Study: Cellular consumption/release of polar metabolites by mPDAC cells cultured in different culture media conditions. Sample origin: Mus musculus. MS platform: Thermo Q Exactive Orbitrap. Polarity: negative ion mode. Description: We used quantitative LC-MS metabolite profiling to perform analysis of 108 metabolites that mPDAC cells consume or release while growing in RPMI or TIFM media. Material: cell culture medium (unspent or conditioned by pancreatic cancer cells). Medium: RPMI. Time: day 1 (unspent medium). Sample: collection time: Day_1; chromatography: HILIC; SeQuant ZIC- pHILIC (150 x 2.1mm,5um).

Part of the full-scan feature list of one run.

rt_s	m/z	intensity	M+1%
679	729.783	1.8e4	-
680	632.788	9.3e4	-
680	326.063	4.0e4	-
680	424.025	3.4e4	-
680	669.802	3.2e4	-
680	556.834	2.4e4	-
680	683.785	2.2e4	-
682	432.079	3.2e4	-
682	652.761	2.2e4	-
682	159.467	2.0e4	-
682	586.757	1.8e4	-
683	137.023	1.5e5	-
683	137.036	9.7e4	-
683	572.794	5.0e4	-
683	182.998	4.2e4	-
683	242.992	3.5e4	-
683	110.026	2.3e4	-
683	206.245	1.7e4	-
684	332.984	1.3e5	-
684	336.879	2.3e4	-
684	194.902	2.2e4	-
684	208.206	2.2e4	-
684	136.986	2.2e4	-
684	75.000	2.2e4	-
684	137.005	2.1e4	-
684	294.402	1.8e4	-
685	356.930	7.9e4	-
685	534.808	7.2e4	-
685	518.823	3.2e4	-
685	116.073	1.7e4	-
686	314.908	1.8e5	-
686	630.824	6.1e4	-
686	159.526	4.3e4	-
686	234.003	3.5e4	-
686	258.952	3.2e4	-
686	118.015	2.8e4	-
686	516.025	2.8e4	-
686	553.813	2.4e4	-
686	409.149	2.3e4	-
686	132.050	2.1e4	-
686	396.846	1.9e4	-
686	256.743	1.8e4	-
686	168.752	1.7e4	-
686	469.731	1.7e4	-
688	276.963	1.2e5	-
688	74.024	8.2e4	-
688	378.890	3.7e4	-
688	135.022	2.9e4	-
688	350.360	2.1e4	-
688	169.987	1.8e4	-
689	320.970	1.6e5	-
689	312.984	1.5e5	-
689	76.971	9.9e4	-
689	434.868	6.4e4	-
689	532.845	4.7e4	-
689	137.008	3.9e4	-
689	280.912	3.0e4	-
689	638.111	2.8e4	-
689	554.827	2.4e4	-
689	498.849	2.2e4	-
689	390.962	1.9e4	-
690	137.035	1.9e5	-
690	137.036	8.3e4	-
690	454.842	5.5e4	-
690	310.995	4.7e4	-
690	398.948	4.6e4	-
690	472.827	3.7e4	-
690	469.207	2.3e4	-
690	662.406	2.2e4	-
690	523.377	2.2e4	-
691	430.871	5.7e4	-
691	396.995	2.9e4	-
691	352.852	2.3e4	-
691	335.047	2.3e4	-
691	353.892	2.2e4	-
691	490.837	1.9e4	-
691	438.857	1.9e4	-
691	137.988	1.8e4	-
692	412.860	8.9e4	-
692	325.079	5.4e4	-
692	299.017	4.1e4	-
692	285.021	3.7e4	-
692	319.974	3.5e4	-
692	865.165	2.4e4	-
692	159.584	2.1e4	-
692	578.815	1.9e4	-
692	340.965	1.8e4	-
694	236.904	1.8e5	-
694	296.059	6.8e4	-
694	336.890	6.1e4	-
694	428.880	5.3e4	-
694	317.985	3.9e4	-
694	454.816	3.2e4	-
694	156.937	2.8e4	-
694	434.817	2.7e4	-
694	182.022	2.6e4	-
694	436.868	2.5e4	-
695	410.871	1.8e5	15
695	76.971	1.5e5	-
695	318.981	1.5e5	13
